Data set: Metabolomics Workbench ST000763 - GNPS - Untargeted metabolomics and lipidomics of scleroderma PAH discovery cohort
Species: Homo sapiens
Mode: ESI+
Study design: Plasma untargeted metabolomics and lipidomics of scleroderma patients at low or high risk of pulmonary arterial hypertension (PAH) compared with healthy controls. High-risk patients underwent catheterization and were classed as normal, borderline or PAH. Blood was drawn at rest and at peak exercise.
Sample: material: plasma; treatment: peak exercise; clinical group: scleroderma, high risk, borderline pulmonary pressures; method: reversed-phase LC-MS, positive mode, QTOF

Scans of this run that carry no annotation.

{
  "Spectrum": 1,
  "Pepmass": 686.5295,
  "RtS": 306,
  "msms": [[100.1078,3],[124.9983,2],[184.0716,50],[280.2566,3],[296.1920,2],[474.4590,3],[492.4735,7],[514.4554,25],[638.4516,50],[657.5358,3],[675.4866,2],[675.5392,100],[677.5387,2],[686.5289,75]]
}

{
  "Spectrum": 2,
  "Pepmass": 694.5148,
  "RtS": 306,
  "msms": [[74.0979,1],[184.0732,1],[280.2644,1],[407.2681,1],[448.7781,2],[474.4688,7],[474.4864,1],[492.4756,9],[579.5317,27],[624.4280,1],[654.4072,2],[654.4236,1],[664.9794,7],[694.5121,100]]
}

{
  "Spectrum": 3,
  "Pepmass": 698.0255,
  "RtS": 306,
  "msms": [[86.0974,2],[146.9801,3],[280.2744,2],[474.4615,4],[514.4576,63],[515.4615,19],[638.4493,100],[639.4572,33],[667.8972,2],[698.0317,17]]
}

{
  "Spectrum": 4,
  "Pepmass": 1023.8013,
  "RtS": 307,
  "msms": [[184.0722,8],[262.2564,4],[514.4691,6],[519.5006,14],[638.4363,13],[638.4639,6],[675.5416,66],[681.5472,4],[697.5259,100],[698.5350,4],[1005.6163,11],[1005.6553,13],[1005.6867,3],[1023.8041,19]]
}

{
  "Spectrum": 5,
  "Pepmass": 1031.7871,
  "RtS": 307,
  "msms": [[514.4700,2],[584.2577,3],[639.4359,1],[694.5218,10],[697.5255,10],[837.4622,1],[1031.7830,100]]
}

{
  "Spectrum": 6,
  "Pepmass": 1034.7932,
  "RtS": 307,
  "msms": [[104.1086,1],[514.4796,2],[638.4244,1],[638.4459,15],[644.2870,7],[697.5242,100],[698.5352,6],[972.5338,4],[1034.7843,52]]
}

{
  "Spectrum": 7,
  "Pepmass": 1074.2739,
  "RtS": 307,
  "msms": [[104.1085,5],[638.4512,12],[639.4590,17],[697.5226,89],[698.5069,9],[698.5350,15],[774.4931,6],[1043.2686,17],[1043.3031,11],[1074.2682,100]]
}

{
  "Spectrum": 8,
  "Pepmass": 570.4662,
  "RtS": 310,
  "msms": [[83.0878,1],[100.1128,17],[133.0857,1],[177.1134,1],[279.2279,1],[297.2429,3],[371.2239,1],[371.2365,2],[385.2073,4],[512.4749,1],[535.4737,3],[553.4214,2],[553.4441,2],[570.4579,100]]
}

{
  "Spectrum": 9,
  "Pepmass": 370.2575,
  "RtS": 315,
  "msms": [[84.0783,1],[91.0564,2],[100.1146,6],[118.9196,4],[136.9318,1],[162.9459,21],[173.1297,2],[222.0235,8],[236.2372,2],[262.2516,15],[310.2780,2],[331.7148,2],[361.2486,23],[370.2576,100]]
}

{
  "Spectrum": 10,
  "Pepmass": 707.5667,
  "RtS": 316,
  "msms": [[184.0693,1],[494.4844,1],[494.5021,1],[500.4871,1],[518.4958,1],[524.4963,13],[648.4921,23],[707.5610,100]]
}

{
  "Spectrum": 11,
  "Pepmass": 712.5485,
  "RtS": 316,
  "msms": [[59.0646,1],[146.9804,2],[184.0722,30],[428.2420,1],[518.4900,4],[529.4764,4],[540.4738,22],[653.4659,5],[664.4654,31],[664.5288,2],[683.5513,1],[700.5363,2],[701.5573,100],[702.5607,4]]
}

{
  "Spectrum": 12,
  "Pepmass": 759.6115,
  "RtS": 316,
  "msms": [[184.0725,25],[701.5585,100],[759.6046,22]]
}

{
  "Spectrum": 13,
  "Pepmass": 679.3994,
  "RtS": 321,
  "msms": [[59.0630,36],[184.0724,100],[185.0755,22],[186.0767,9],[619.1880,13],[621.3601,10],[677.1945,10]]
}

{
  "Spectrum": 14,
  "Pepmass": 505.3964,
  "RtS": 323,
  "msms": [[59.0630,37],[100.1150,3],[392.2340,2],[399.3704,3],[406.1870,2],[422.2016,1],[422.2422,3],[470.3631,10],[505.3971,100]]
}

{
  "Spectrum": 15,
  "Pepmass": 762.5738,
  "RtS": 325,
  "msms": [[184.0730,20],[686.6121,1],[689.5596,5],[704.5223,100],[711.5405,2],[762.5748,47]]
}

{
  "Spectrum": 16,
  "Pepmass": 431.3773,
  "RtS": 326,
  "msms": [[57.0690,2],[137.0947,2],[150.0985,2],[151.1055,2],[163.1101,4],[165.0889,13],[166.0945,11],[167.0946,2],[191.1084,2],[192.1087,3],[205.1109,1],[206.1210,1],[403.3396,4],[431.3803,100]]
}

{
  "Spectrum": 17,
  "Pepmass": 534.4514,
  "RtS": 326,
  "msms": [[88.0772,66],[88.1129,84],[100.1138,14],[363.1603,6],[397.0446,15],[517.2328,3],[534.4468,100]]
}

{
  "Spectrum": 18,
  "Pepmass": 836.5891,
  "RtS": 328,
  "msms": [[165.0895,1],[184.0721,10],[651.5328,6],[776.5079,1],[777.5119,2],[778.5355,100],[818.6134,4],[836.5831,28]]
}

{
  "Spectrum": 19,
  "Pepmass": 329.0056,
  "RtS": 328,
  "msms": [[80.9730,5],[98.9860,100],[100.1136,2],[174.9922,60],[176.9885,30],[251.0040,47],[252.9981,9],[329.0064,72]]
}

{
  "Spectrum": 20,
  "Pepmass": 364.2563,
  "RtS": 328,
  "msms": [[100.1121,12],[100.1177,4],[118.9197,12],[162.9467,29],[222.0152,18],[250.2542,19],[261.1443,15],[281.2251,10],[355.2500,35],[364.2598,100]]
}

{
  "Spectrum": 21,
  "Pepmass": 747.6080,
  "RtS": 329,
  "msms": [[184.0735,37],[671.5488,1],[689.5600,100],[729.5928,2],[747.6037,58]]
}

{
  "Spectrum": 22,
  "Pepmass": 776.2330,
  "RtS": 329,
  "msms": [[184.0735,5],[281.0498,13],[341.0173,11],[355.0701,33],[371.1001,31],[429.0910,15],[445.1223,17],[503.1101,12],[519.1380,9],[593.4582,18],[617.1874,9],[717.4439,19],[741.1887,6],[776.2284,100]]
}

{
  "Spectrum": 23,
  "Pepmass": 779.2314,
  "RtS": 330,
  "msms": [[184.0724,28],[223.0649,7],[356.0641,8],[357.0685,12],[358.0714,11],[371.1086,11],[372.1092,8],[373.1056,7],[430.0829,11],[432.0813,7],[506.1088,7],[744.1924,10],[776.5258,10],[779.2329,100]]
}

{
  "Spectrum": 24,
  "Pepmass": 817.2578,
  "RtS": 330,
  "msms": [[59.0635,8],[219.1721,15],[582.3471,6],[632.3177,6],[688.3871,5],[730.5317,36],[758.4646,5],[758.5773,6],[759.5711,7],[776.5093,6],[800.5068,7],[800.5443,12],[804.5447,5],[817.2615,100]]
}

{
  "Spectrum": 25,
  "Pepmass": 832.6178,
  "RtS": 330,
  "msms": [[184.0729,18],[534.2647,3],[625.5140,2],[636.4080,2],[646.4435,2],[647.4476,11],[647.4980,2],[676.4462,3],[687.4796,7],[731.5247,3],[733.5535,4],[772.5457,3],[774.5602,100],[801.4990,3]]
}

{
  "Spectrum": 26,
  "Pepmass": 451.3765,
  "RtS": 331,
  "msms": [[151.0751,10],[163.0791,5],[165.0918,14],[177.0898,12],[179.1064,5],[191.1020,5],[279.1937,7],[307.2256,7],[321.2376,10],[352.3551,39],[373.3127,6],[391.3161,19],[409.3329,49],[451.3791,100]]
}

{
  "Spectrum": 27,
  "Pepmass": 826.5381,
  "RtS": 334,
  "msms": [[184.0739,4],[621.4906,1],[643.4659,12],[767.4572,14],[768.5520,1],[808.5813,19],[826.5353,100]]
}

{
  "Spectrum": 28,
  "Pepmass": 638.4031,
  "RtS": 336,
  "msms": [[88.0760,2],[88.1133,8],[223.0438,1],[223.0564,2],[271.2030,3],[279.1101,3],[335.1772,4],[397.0734,2],[439.1978,1],[453.1216,7],[509.1868,18],[551.3264,1],[565.2476,17],[621.3088,100]]
}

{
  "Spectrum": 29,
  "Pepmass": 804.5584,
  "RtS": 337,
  "msms": [[184.0738,16],[219.1751,16],[220.1786,16],[221.1809,7],[222.1838,1],[621.4813,1],[731.4724,1],[745.4666,1],[787.5343,6],[801.9874,1],[804.5543,100]]
}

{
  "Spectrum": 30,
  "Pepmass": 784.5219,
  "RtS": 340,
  "msms": [[184.0743,50],[185.0763,11],[186.0790,8],[203.1436,3],[219.1738,100],[341.3129,6],[604.3124,4],[643.4641,9],[726.5587,8],[728.4683,7],[741.4224,4],[766.5280,8],[780.5406,4],[782.0881,3]]
}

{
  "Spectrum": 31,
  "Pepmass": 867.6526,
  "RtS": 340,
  "msms": [[184.0725,12],[517.3022,1],[590.5273,3],[763.9628,1],[768.5534,4],[778.5489,1],[780.5530,100],[788.0199,1],[807.5140,3],[807.5519,4],[809.5439,1],[809.5804,8],[850.5481,1]]
}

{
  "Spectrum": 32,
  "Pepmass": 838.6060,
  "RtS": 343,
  "msms": [[184.0734,11],[578.5203,1],[780.5531,100],[838.6057,24]]
}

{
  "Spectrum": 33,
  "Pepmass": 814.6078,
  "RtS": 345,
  "msms": [[184.0723,13],[631.4688,2],[755.4561,2],[756.5516,100],[814.6008,19]]
}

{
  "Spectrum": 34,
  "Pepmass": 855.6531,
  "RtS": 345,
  "msms": [[184.0722,16],[577.5161,1],[578.5219,16],[756.5561,100],[780.5472,1],[782.5638,2],[795.5259,1],[838.5348,1]]
}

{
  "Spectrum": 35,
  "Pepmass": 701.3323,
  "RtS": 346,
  "msms": [[184.0716,100],[414.3288,2]]
}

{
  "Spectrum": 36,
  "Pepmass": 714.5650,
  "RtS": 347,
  "msms": [[184.0724,35],[502.5032,2],[520.5055,3],[542.4904,19],[573.4808,8],[666.4797,36],[667.4836,1],[685.0162,1],[685.5707,1],[703.5719,100],[704.5770,4]]
}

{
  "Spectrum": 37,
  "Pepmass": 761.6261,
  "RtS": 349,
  "msms": [[184.0732,26],[685.5601,1],[703.5735,100],[761.6227,17]]
}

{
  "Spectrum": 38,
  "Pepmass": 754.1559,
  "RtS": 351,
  "msms": [[184.0729,57],[502.3267,4],[542.4888,13],[599.4990,4],[621.4848,10],[666.4800,16],[703.5754,70],[704.5457,5],[707.5311,5],[708.5423,10],[725.5540,100],[726.5601,8],[727.5908,4],[745.4736,14]]
}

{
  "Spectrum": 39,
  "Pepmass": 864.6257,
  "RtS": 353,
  "msms": [[184.0732,12],[603.5354,1],[604.5343,9],[806.5669,100],[864.6202,24]]
}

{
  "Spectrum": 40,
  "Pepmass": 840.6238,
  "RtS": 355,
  "msms": [[184.0733,15],[627.5323,1],[653.5568,1],[757.5583,3],[781.4756,1],[782.5685,100]]
}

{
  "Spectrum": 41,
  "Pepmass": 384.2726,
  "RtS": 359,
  "msms": [[88.1146,1],[118.9192,7],[136.9296,2],[162.9457,24],[184.0738,6],[222.0249,5],[262.2543,11],[264.2732,2],[284.2869,1],[288.9294,1],[367.2727,1],[369.2743,1],[375.2663,26],[384.2723,100]]
}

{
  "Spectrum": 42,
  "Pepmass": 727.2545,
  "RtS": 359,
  "msms": [[146.9822,4],[184.0708,5],[522.5319,10],[542.4996,5],[543.4863,9],[544.5114,64],[585.4693,2],[586.4656,2],[586.4871,33],[667.4958,11],[668.4909,100],[669.5020,3],[703.5685,2],[725.5433,15]]
}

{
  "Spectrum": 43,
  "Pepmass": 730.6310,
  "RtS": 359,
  "msms": [[86.0978,2],[125.0000,6],[166.0622,1],[184.0728,100],[185.0759,43],[529.5151,1],[653.5062,1],[712.5801,13],[728.2623,5]]
}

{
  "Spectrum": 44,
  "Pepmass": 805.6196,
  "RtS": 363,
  "msms": [[124.9993,1],[184.0733,29],[621.4880,1],[622.4949,2],[732.5524,1],[746.4807,3],[782.5701,2],[787.6136,1],[803.0450,1],[805.6183,100]]
}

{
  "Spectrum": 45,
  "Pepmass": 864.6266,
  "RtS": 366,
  "msms": [[184.0735,11],[806.5677,100],[864.6209,17]]
}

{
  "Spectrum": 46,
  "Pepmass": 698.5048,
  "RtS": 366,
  "msms": [[119.0857,22],[413.3252,3],[547.3981,5],[561.3737,1],[681.4724,100],[698.4965,45]]
}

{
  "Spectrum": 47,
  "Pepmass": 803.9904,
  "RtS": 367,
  "msms": [[184.0727,66],[185.0786,8],[186.0766,2],[313.2759,2],[478.3230,2],[599.4830,2],[621.4844,18],[720.5559,2],[745.4738,20],[758.5740,4],[782.5645,88],[783.5712,100],[784.5382,4],[784.5703,28]]
}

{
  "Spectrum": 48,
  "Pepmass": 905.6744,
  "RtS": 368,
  "msms": [[184.0730,8],[627.5178,1],[628.5377,12],[783.5590,1],[806.5668,100],[807.5611,1],[832.5775,1],[845.5086,1],[888.5626,3],[905.6724,2]]
}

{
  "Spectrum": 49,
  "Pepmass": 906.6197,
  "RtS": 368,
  "msms": [[184.0743,6],[341.3039,4],[441.2877,3],[629.5490,100],[782.5952,1],[806.5614,18],[807.5723,47],[889.5691,13]]
}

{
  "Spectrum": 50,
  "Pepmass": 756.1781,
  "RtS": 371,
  "msms": [[124.9927,3],[184.0730,100],[185.0774,5]]
}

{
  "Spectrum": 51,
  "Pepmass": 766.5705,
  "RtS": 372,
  "msms": [[184.0731,16],[579.5300,1],[580.5348,2],[581.5425,6],[623.5015,4],[624.5056,8],[625.5106,54],[758.5686,34],[764.1086,1],[766.5610,100]]
}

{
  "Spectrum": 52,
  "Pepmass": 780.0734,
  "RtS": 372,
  "msms": [[125.0008,1],[146.9827,1],[184.0737,43],[185.0770,5],[186.0812,2],[575.5096,3],[597.4915,11],[721.4822,15],[758.5654,64],[759.5723,100],[760.5768,46],[761.5947,2]]
}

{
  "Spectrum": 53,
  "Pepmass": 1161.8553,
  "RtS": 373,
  "msms": [[184.0723,9],[758.5707,100],[759.5678,41],[780.5433,10],[780.5729,12],[781.5508,15],[782.5663,88],[783.5650,24],[783.5884,14],[784.5755,9],[805.5659,9],[806.5609,7],[808.5838,22],[1161.8392,36]]
}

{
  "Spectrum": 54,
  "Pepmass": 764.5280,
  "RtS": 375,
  "msms": [[253.2524,1],[327.2898,1],[340.2847,1],[579.5342,100],[623.5032,83],[764.5304,78]]
}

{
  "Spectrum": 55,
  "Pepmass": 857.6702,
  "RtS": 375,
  "msms": [[184.0727,11],[219.1742,1],[758.5674,100],[797.5211,2],[857.6626,1]]
}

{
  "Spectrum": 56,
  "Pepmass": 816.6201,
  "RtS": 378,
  "msms": [[184.0727,18],[758.5679,100],[808.5839,3]]
}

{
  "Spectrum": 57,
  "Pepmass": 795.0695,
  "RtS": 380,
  "msms": [[184.0739,83],[185.0775,14],[746.4874,15],[758.5636,34],[759.5775,32],[780.5588,31],[781.5447,14],[782.5686,25],[783.5848,18],[784.5816,100],[785.5868,51],[786.5872,37],[787.6000,31],[795.0666,26]]
}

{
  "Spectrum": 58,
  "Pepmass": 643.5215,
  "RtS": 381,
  "msms": [[165.0916,6],[383.3712,1],[401.3437,1],[411.3582,1],[429.3701,61],[447.3896,9],[589.5030,2],[597.5296,9],[607.4909,4],[607.5160,9],[625.5219,30],[643.5280,100]]
}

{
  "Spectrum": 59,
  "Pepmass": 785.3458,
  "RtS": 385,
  "msms": [[86.0980,3],[125.0003,7],[184.0733,100],[185.0760,31],[783.0778,8]]
}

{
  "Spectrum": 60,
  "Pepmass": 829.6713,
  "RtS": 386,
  "msms": [[184.0742,27],[531.3265,3],[601.5146,9],[646.4784,3],[646.5488,3],[710.4696,3],[742.5381,4],[746.5604,3],[770.4994,4],[770.5538,4],[784.5803,13],[808.5836,5],[811.6674,3],[829.6747,100]]
}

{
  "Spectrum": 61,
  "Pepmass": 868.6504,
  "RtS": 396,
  "msms": [[184.0731,15],[683.5808,2],[768.5905,11],[769.5908,9],[785.5767,3],[785.6031,2],[810.5933,100],[868.6508,31]]
}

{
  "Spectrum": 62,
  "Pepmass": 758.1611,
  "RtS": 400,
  "msms": [[86.0976,1],[125.0004,2],[184.0729,100],[185.0762,4],[739.6208,2],[740.6086,1]]
}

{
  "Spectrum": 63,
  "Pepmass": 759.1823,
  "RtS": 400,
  "msms": [[86.0966,2],[125.0001,3],[184.0727,100],[185.0758,13],[186.0779,2],[741.6152,2],[757.1500,1]]
}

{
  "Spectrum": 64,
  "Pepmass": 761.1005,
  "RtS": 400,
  "msms": [[86.0981,3],[125.0000,6],[166.0625,1],[184.0726,100],[185.0753,2],[496.3394,1],[758.1536,2]]
}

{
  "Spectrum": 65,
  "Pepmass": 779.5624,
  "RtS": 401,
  "msms": [[184.0719,1],[478.3309,8],[504.3441,11],[577.5147,5],[596.5388,2],[638.4324,2],[638.5494,3],[651.4358,5],[651.9455,1],[666.2820,1],[720.5275,4],[739.4570,2],[760.5809,2],[779.5563,100]]
}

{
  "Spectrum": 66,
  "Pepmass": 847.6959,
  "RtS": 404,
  "msms": [[184.0729,12],[748.5822,4],[760.5825,100],[789.6083,4],[834.5908,2],[835.6005,1]]
}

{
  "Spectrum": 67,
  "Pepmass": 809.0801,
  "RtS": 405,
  "msms": [[146.9808,4],[184.0730,100],[185.0773,4],[603.5347,7],[625.5168,19],[626.5195,5],[649.5147,3],[749.5027,20],[750.5050,5],[783.5794,4],[786.6002,12],[787.5981,4],[788.6147,5],[809.0699,5]]
}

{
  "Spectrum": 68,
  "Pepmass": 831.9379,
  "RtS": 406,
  "msms": [[184.0698,92],[185.0812,16],[648.5518,36],[649.5164,100],[772.5310,7],[772.5709,36],[773.4833,27],[773.5103,60],[808.5959,8],[810.5557,10],[810.5978,93],[811.6024,85],[812.5923,22],[812.6264,26]]
}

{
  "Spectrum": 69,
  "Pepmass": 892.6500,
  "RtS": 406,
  "msms": [[184.0715,11],[526.3089,3],[526.3395,4],[608.3245,4],[627.5329,3],[651.5237,4],[652.5449,10],[793.5386,5],[793.5692,12],[809.5594,4],[810.5498,3],[810.5879,4],[811.5835,4],[834.5977,100]]
}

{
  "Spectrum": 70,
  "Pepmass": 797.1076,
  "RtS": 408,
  "msms": [[184.0727,100],[185.0785,15],[186.0776,5],[655.5583,6],[761.5939,7],[783.5687,8],[786.5962,42],[787.5992,28],[788.5952,24],[788.6464,4],[789.5801,9],[789.5998,11],[789.6265,10],[794.1014,5]]
}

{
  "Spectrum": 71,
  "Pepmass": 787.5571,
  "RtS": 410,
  "msms": [[86.0980,4],[125.0001,10],[184.0725,100],[185.0750,39],[524.3694,3],[525.3727,4],[604.5359,2],[785.0882,16]]
}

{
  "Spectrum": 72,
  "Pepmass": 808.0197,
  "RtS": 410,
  "msms": [[184.0728,43],[185.0748,4],[502.3237,1],[603.5229,2],[625.5184,8],[749.4666,1],[749.5118,9],[786.5986,69],[787.6002,100],[788.6038,30],[806.0813,2]]
}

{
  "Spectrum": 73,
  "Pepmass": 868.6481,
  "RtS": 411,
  "msms": [[184.0728,11],[502.3293,2],[808.5768,2],[810.5974,100],[868.6447,19]]
}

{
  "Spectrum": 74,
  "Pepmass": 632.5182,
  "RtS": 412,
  "msms": [[135.1175,3],[149.1335,2],[243.2132,4],[261.2231,8],[263.2378,3],[317.2497,3],[335.2583,50],[337.2737,70],[339.2951,3],[541.4423,3],[597.4898,48],[615.4993,84],[630.5024,3],[632.5250,100]]
}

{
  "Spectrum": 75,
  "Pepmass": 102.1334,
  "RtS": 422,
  "msms": [[57.0685,2],[58.0672,17],[60.0474,100],[60.0840,19],[61.0677,1],[72.0836,3],[74.0987,13],[84.0850,3]]
}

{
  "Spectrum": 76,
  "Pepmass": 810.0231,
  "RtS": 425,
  "msms": [[86.0991,1],[125.0053,3],[146.9832,2],[184.0722,100],[604.5472,4],[626.5070,3],[626.5309,4],[626.5918,10],[750.4765,7],[750.5059,6],[750.5614,1],[750.5848,4],[800.5960,9]]
}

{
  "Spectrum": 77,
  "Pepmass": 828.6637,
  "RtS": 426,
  "msms": [[184.0738,23],[185.0745,2],[648.6265,1],[729.5422,1],[768.5956,5],[770.6009,100],[810.6816,4]]
}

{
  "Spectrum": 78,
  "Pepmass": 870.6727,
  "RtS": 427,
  "msms": [[184.0732,10],[812.6149,100],[870.6603,27]]
}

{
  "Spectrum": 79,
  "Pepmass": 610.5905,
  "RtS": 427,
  "msms": [[59.0636,15],[311.2517,4],[312.2558,8],[313.2722,4],[337.2731,2],[338.2686,6],[339.2843,7],[369.3561,3],[534.5212,5],[575.4945,17],[592.5764,2],[593.4794,2],[593.5007,5],[610.5860,100]]
}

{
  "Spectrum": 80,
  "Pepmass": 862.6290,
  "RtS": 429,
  "msms": [[184.0734,15],[185.0789,1],[761.6577,1],[762.5972,15],[763.6012,31],[803.5437,1],[818.5789,1],[862.6283,100]]
}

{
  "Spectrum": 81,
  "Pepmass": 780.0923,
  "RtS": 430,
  "msms": [[184.0750,2],[389.2963,2],[390.3174,2],[492.3506,7],[579.5338,3],[637.5539,3],[638.5242,2],[638.5568,14],[639.5546,5],[639.5836,3],[644.9743,3],[738.5272,2],[762.5984,3],[780.0915,100]]
}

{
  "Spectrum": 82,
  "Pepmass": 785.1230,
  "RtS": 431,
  "msms": [[125.0003,1],[146.9790,1],[184.0728,100],[579.5377,2],[601.5185,4],[725.5037,5],[726.5091,2],[748.5607,1],[762.6009,8],[763.6014,2],[767.6370,6],[781.6154,3],[783.1495,3]]
}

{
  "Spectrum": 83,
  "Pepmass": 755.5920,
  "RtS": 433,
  "msms": [[361.2733,40],[362.2769,100],[363.2800,96],[364.2829,45],[392.2924,33],[393.2942,70],[394.2990,66],[395.3004,28],[486.2856,17],[487.2934,8],[612.5354,15],[613.5477,15],[614.5486,79],[737.5543,11]]
}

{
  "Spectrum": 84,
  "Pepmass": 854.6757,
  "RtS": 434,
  "msms": [[184.0733,11],[219.1751,2],[794.6142,1],[796.6179,100],[811.6544,1],[854.6693,19]]
}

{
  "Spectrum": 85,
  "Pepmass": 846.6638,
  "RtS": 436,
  "msms": [[184.0727,17],[788.6129,100]]
}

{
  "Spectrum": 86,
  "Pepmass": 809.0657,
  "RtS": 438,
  "msms": [[184.0738,66],[507.3596,10],[580.5513,13],[585.5809,10],[624.5745,11],[625.5119,13],[625.5710,46],[748.5517,16],[749.5681,100],[751.5296,9],[784.5784,13],[788.6111,30],[789.5996,11],[789.6242,16]]
}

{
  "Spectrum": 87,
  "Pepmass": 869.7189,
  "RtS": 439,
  "msms": [[184.0726,15],[810.5922,1],[811.6643,100],[869.7192,12]]
}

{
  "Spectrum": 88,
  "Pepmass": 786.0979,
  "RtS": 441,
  "msms": [[86.0973,2],[124.9998,3],[184.0734,100],[767.6385,3],[786.0894,4]]
}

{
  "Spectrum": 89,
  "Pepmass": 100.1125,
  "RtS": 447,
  "msms": [[53.0424,5],[55.0582,100],[83.0882,73],[100.1145,60]]
}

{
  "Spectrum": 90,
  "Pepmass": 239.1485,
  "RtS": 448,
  "msms": [[84.0850,27],[105.0344,49],[127.0506,46],[128.0740,14],[137.0386,11],[155.0415,40],[155.0798,23],[163.0755,42],[169.0937,16],[170.0785,67],[197.0922,100],[197.1436,26],[211.1435,13],[221.1203,41]]
}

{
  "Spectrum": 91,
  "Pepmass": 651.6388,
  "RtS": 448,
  "msms": [[59.0631,30],[135.0816,12],[193.1151,3],[252.2688,2],[264.2668,29],[282.2777,5],[291.1114,3],[347.1754,11],[403.2397,8],[459.3036,8],[516.5124,13],[534.5216,100],[552.5380,37],[633.5963,3]]
}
